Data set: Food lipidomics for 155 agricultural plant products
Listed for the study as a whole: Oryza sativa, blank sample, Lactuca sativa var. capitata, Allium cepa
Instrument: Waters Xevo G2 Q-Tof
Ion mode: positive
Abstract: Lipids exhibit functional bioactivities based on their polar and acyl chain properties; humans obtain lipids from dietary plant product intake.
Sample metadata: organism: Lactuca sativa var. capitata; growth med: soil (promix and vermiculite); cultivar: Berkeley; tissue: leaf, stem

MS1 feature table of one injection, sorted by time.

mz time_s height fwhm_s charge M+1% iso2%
884.528 398 6.1e2 3 - - -
713.482 398 5.9e2 5 - - -
664.665 398 5.2e2 6 - - -
1460.946 398 5.1e2 13 - - -
828.648 398 4.3e2 3 - - -
580.557 398 3.1e2 4 - - -
601.426 398 3.1e2 4 - - -
391.274 399 8.2e2 4 - - -
566.455 399 7.2e2 9 - - -
397.381 399 6.9e2 6 - - -
866.689 399 4.8e2 4 - - -
881.635 399 4.2e2 4 - - -
429.327 399 4.0e2 3 - - -
1060.857 399 3.8e2 4 - - -
1465.962 399 3.5e2 6 - - -
844.687 399 3.3e2 5 - - -
850.577 399 3.2e2 3 - - -
553.536 399 9.6e2 5 1 18 -
695.451 399 7.2e2 3 - - -
1059.818 399 6.2e2 6 - - -
892.539 399 5.8e2 6 - - -
691.487 399 5.2e2 4 - - -
281.248 399 4.8e2 5 - - -
713.508 399 4.5e2 3 - - -
627.574 399 4.5e2 6 - - -
681.619 399 4.3e2 2 - - -
595.472 399 4.2e2 3 - - -
1024.805 399 4.0e2 3 1 51 -
846.689 399 3.0e2 3 - - -
588.576 400 8.9e2 5 - - -
714.497 400 8.0e2 5 - - -
756.557 400 7.9e2 4 1 39 -
947.776 400 4.7e2 3 - - -
663.636 400 3.7e2 4 - - -
1464.969 400 8.7e2 6 - - -
712.489 400 7.7e2 5 - - -
429.372 400 6.4e2 3 - - -
739.670 400 5.3e2 6 - - -
594.574 400 5.0e2 4 - - -
338.338 400 4.5e2 6 - - -
897.724 400 3.2e2 4 - - -
199.170 400 3.0e2 12 - - -
873.715 401 1.5e3 8 - - -
887.753 401 1.2e3 3 1 51 -
929.606 401 1.0e3 4 - - -
910.747 401 5.9e2 4 - - -
594.589 401 5.8e2 4 - - -
897.686 401 4.7e2 3 - - -
681.607 401 3.7e2 2 - - -
1028.849 401 3.7e2 1 - - -
895.559 401 3.3e2 2 - - -
1027.814 401 1.1e3 6 - - -
780.563 401 8.7e2 2 - - -
783.557 401 6.7e2 2 1 70 -
582.485 401 3.2e2 2 - - -
690.508 402 1.3e3 8 - - -
888.743 402 6.9e2 2 - - -
895.528 402 6.0e2 5 - - -
784.621 402 4.5e2 5 - - -
567.457 402 4.1e2 3 - - -
886.726 402 1.1e3 5 1 74 -
716.520 402 3.8e2 2 - - -
593.479 402 3.6e2 2 - - -
924.698 402 3.3e2 2 - - -
846.688 402 3.2e2 3 - - -
712.473 402 7.1e2 1 - - -
930.617 402 5.9e2 6 - - -
1461.013 402 5.8e2 2 - - -
874.734 402 5.0e2 4 - - -
392.290 402 4.8e2 11 - - -
681.618 402 4.8e2 3 - - -
1027.848 402 4.5e2 4 - - -
1031.779 402 4.4e2 2 - - -
870.565 402 4.2e2 2 - - -
425.378 402 3.6e2 9 - - -
580.551 402 3.5e2 2 - - -
149.024 403 8.9e2 2 - - -
190.960 403 6.2e2 2 - - -
1467.902 403 5.4e2 1 - - -
1025.830 403 3.6e2 3 - - -
929.647 403 3.5e2 5 - - -
183.153 403 3.3e2 4 - - -
567.422 403 3.1e2 2 - - -
581.588 403 1.1e3 2 - - -
907.525 403 7.1e2 5 - - -
808.542 403 6.2e2 3 - - -
413.801 403 5.8e2 5 - - -
713.494 403 3.2e2 3 - - -
554.453 403 7.4e2 3 - - -
765.619 403 6.3e2 4 - - -
780.537 403 5.5e2 4 - - -
582.580 403 5.1e2 4 - - -
688.496 403 4.6e2 4 - - -
844.594 403 4.0e2 2 - - -
850.620 404 1.1e3 5 - - -
908.515 404 7.3e2 3 - - -
766.649 404 5.2e2 3 - - -
1467.957 404 4.0e2 2 - - -
893.528 404 1.2e3 3 - - -
536.432 404 1.0e3 4 - - -
756.549 404 1.0e3 6 - - -
537.519 404 6.9e2 11 - - -
887.752 404 6.7e2 3 - - -
908.026 404 5.8e2 2 - - -
279.160 404 4.3e2 3 - - -
948.795 404 3.0e2 4 - - -
780.555 404 9.4e2 9 - - -
851.608 404 8.0e2 4 - - -
1060.831 404 3.4e2 4 - - -
582.590 405 8.7e2 4 - - -
532.402 405 5.9e2 5 - - -
852.636 405 4.8e2 2 - - -
1446.951 405 4.3e2 5 - - -
856.693 405 3.3e2 3 - - -
537.447 405 3.3e2 2 - - -
781.573 405 3.0e2 4 - - -
581.583 405 1.2e3 3 - - -
720.650 405 1.0e3 6 1 67 -
750.621 405 7.5e2 3 - - -
594.568 405 5.6e2 4 - - -
760.586 405 4.8e2 3 - - -
873.532 405 4.6e2 3 - - -
868.667 405 3.7e2 5 - - -
873.696 405 1.3e3 3 - - -
554.446 405 7.0e2 6 - - -
784.576 405 5.8e2 9 - - -
566.570 405 5.4e2 3 - - -
766.616 405 4.1e2 5 - - -
1468.936 405 3.8e2 3 - - -
900.768 405 3.8e2 2 - - -
427.381 405 3.5e2 7 - - -
888.734 405 3.1e2 4 - - -
537.508 406 8.8e2 5 - - -
908.528 406 6.9e2 5 - - -
533.411 406 4.5e2 3 - - -
594.482 406 4.0e2 5 - - -
909.514 406 4.0e2 4 - - -
139.121 406 3.5e2 4 - - -
909.028 406 3.4e2 2 - - -
429.380 406 3.2e2 5 - - -
758.585 406 1.2e3 3 - - -
582.472 406 5.2e2 2 - - -
757.558 406 5.2e2 3 - - -
594.579 406 5.0e2 4 - - -
681.631 406 3.2e2 4 - - -
575.495 406 8.0e2 2 - - -
558.526 406 6.3e2 3 - - -
874.581 406 6.0e2 6 - - -
1466.001 406 4.7e2 1 - - -
1460.978 406 4.7e2 3 - - -
691.520 406 4.4e2 5 - - -
1461.915 406 3.0e2 2 - - -
188.959 406 8.2e2 8 - - -
581.456 406 6.9e2 2 - - -
851.647 406 6.7e2 1 - - -
149.023 406 3.9e2 3 - - -
910.528 406 3.3e2 2 - - -
413.792 407 5.0e2 2 - - -
892.522 407 4.8e2 2 - - -
553.540 407 8.8e2 3 - - -
338.340 407 6.5e2 2 - - -
721.665 407 4.3e2 2 - - -
565.554 407 3.9e2 3 - - -
850.622 407 3.8e2 2 - - -
714.500 407 1.1e3 4 - - -
884.692 407 8.5e2 2 1 55 -
844.606 407 5.2e2 2 - - -
537.429 407 3.8e2 3 - - -
1027.835 407 3.4e2 2 - - -
750.625 408 1.4e3 3 - - -
1466.032 408 1.1e3 2 - - -
780.567 408 8.7e2 4 - - -
1445.941 408 4.6e2 4 - - -
808.559 408 4.3e2 6 - - -
1463.977 408 1.3e3 3 - - -
1058.804 408 7.0e2 3 - - -
766.651 408 6.1e2 3 - - -
909.527 408 4.9e2 7 1 69 -
1026.808 408 4.3e2 3 - - -
885.556 408 4.0e2 3 - - -
596.478 408 3.2e2 1 - - -
708.646 408 6.2e2 4 - - -
695.472 408 4.1e2 2 - - -
751.629 408 3.9e2 2 - - -
706.633 408 3.5e2 3 - - -
568.419 408 3.3e2 3 - - -
1469.927 408 3.1e2 3 - - -
1470.951 408 2.9e2 2 - - -
899.739 409 1.3e3 5 - - -
855.515 409 9.7e2 2 1 77 -
537.517 409 7.7e2 3 - - -
868.685 409 5.6e2 4 - - -
1055.853 409 3.8e2 2 - - -
899.709 409 1.1e3 2 - - -
855.536 409 7.2e2 3 - - -
858.526 409 5.9e2 4 - - -
147.933 409 9.5e2 7 - - -
688.492 409 7.6e2 3 - - -
1057.781 409 7.0e2 4 - - -
169.127 409 5.0e2 2 - - -
